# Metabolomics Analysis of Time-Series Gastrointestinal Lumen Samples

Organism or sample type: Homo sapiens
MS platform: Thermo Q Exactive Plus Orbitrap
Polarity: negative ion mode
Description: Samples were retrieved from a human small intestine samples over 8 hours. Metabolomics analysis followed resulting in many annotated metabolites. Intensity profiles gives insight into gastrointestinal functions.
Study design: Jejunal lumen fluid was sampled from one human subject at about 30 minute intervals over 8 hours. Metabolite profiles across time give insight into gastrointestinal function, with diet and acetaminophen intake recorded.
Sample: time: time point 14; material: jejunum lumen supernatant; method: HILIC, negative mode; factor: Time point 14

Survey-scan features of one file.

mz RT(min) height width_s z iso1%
364.9957 1.21 2.3e5 2 1 19
275.0220 1.21 1.7e5 4 1 15
107.0234 1.21 1.3e5 2 - -
195.0647 1.22 1.9e5 2 - -
331.0115 1.22 1.8e5 6 1 14
213.0139 1.22 1.4e5 2 - -
375.2403 1.22 1.2e5 2 - -
242.1750 1.22 9.9e4 4 - -
197.8064 1.22 7.8e4 9 - -
84.0074 1.22 1.7e5 9 - -
313.2372 1.22 1.2e5 3 1 25
113.0227 1.23 2.6e5 5 1 7
239.9960 1.23 1.3e5 4 - -
92.9263 1.23 1.1e5 8 - -
274.9857 1.23 3.0e5 2 - -
167.0697 1.23 2.3e5 3 - -
357.0272 1.23 1.9e5 2 1 16
369.0270 1.23 1.4e5 7 1 18
267.1591 1.23 1.2e5 3 - -
209.0841 1.23 1.1e5 2 - -
112.9862 1.23 8.6e4 2 - -
99.0071 1.23 8.3e4 3 - -
251.0547 1.23 8.2e4 9 - -
242.9956 1.24 2.4e5 2 - -
313.0375 1.24 7.6e4 5 - -
367.0113 1.25 5.3e5 2 1 16
353.0322 1.25 2.8e5 2 1 17
242.0116 1.25 2.5e5 2 1 10
195.0284 1.25 1.2e5 2 - -
197.0077 1.25 1.2e5 3 - -
171.1010 1.25 2.7e5 2 - -
223.0598 1.25 2.4e5 3 - -
313.0011 1.25 2.3e5 4 1 11
355.0479 1.25 2.0e5 3 1 15
176.9847 1.25 1.6e5 2 - -
249.0756 1.25 1.2e5 3 - -
495.0586 1.25 1.1e5 4 1 25
311.2215 1.25 9.0e4 2 - -
261.0063 1.27 4.2e5 3 1 7
303.0167 1.27 2.3e5 3 1 12
327.0167 1.27 1.6e5 3 - -
258.9907 1.27 1.4e5 3 - -
366.1001 1.27 1.3e5 2 1 31
351.0530 1.27 1.1e5 3 - -
387.0377 1.27 8.9e4 3 - -
221.0805 1.27 8.1e4 3 - -
112.9839 1.27 4.0e5 6 - -
61.9867 1.27 3.7e5 9 - -
99.0435 1.27 3.5e5 3 1 5
381.0268 1.27 1.0e5 2 - -
227.0771 1.27 9.6e4 2 - -
216.0322 1.27 8.4e4 2 - -
257.0114 1.27 7.4e4 2 - -
273.0063 1.28 3.8e5 3 1 11
299.0217 1.28 3.6e5 3 1 10
258.0066 1.28 3.5e5 2 1 6
169.8324 1.28 3.3e5 8 - -
116.9268 1.28 3.0e5 7 - -
329.0323 1.28 3.0e5 3 1 13
262.9856 1.28 3.0e5 2 - -
167.8351 1.28 2.9e5 8 - -
134.8633 1.28 2.6e5 8 - -
171.8299 1.28 1.7e5 8 - -
314.0326 1.28 1.3e5 2 - -
160.9338 1.28 1.2e5 8 - -
187.0055 1.28 1.1e5 2 - -
183.0283 1.28 8.6e4 5 - -
359.0429 1.28 8.6e4 2 - -
263.0549 1.28 7.5e4 8 - -
144.9217 1.29 5.4e5 9 - -
355.0114 1.29 4.3e5 2 1 15
132.8661 1.29 3.8e5 8 - -
218.9954 1.29 3.1e5 2 - -
274.9856 1.29 3.0e5 2 - -
315.0167 1.29 1.3e5 3 1 13
136.8614 1.29 1.0e5 8 - -
239.0120 1.29 8.6e4 2 - -
185.0804 1.29 7.9e4 2 - -
127.0019 1.29 1.6e5 2 - -
129.0540 1.29 1.4e5 3 - -
141.0540 1.29 1.3e5 3 - -
184.9898 1.29 1.0e5 2 - -
301.0010 1.29 9.8e4 4 - -
140.9998 1.29 9.6e4 2 - -
157.0853 1.29 9.3e4 2 - -
312.0170 1.29 9.0e4 3 - -
191.0447 1.29 8.0e4 2 - -
405.0481 1.30 1.1e5 2 1 17
203.0117 1.30 1.0e5 3 - -
221.0112 1.31 9.0e4 2 - -
276.7979 1.32 5.3e5 2 - -
194.8909 1.32 1.1e5 2 - -
173.1166 1.32 9.1e4 2 - -
285.8583 1.32 7.8e4 2 - -
238.9310 1.32 7.4e4 2 - -
337.7385 1.32 4.5e5 2 - -
438.6473 1.32 3.5e5 2 - -
188.0007 1.32 2.2e5 3 - -
227.8290 1.32 1.9e5 2 - -
313.8372 1.32 1.7e5 2 - -
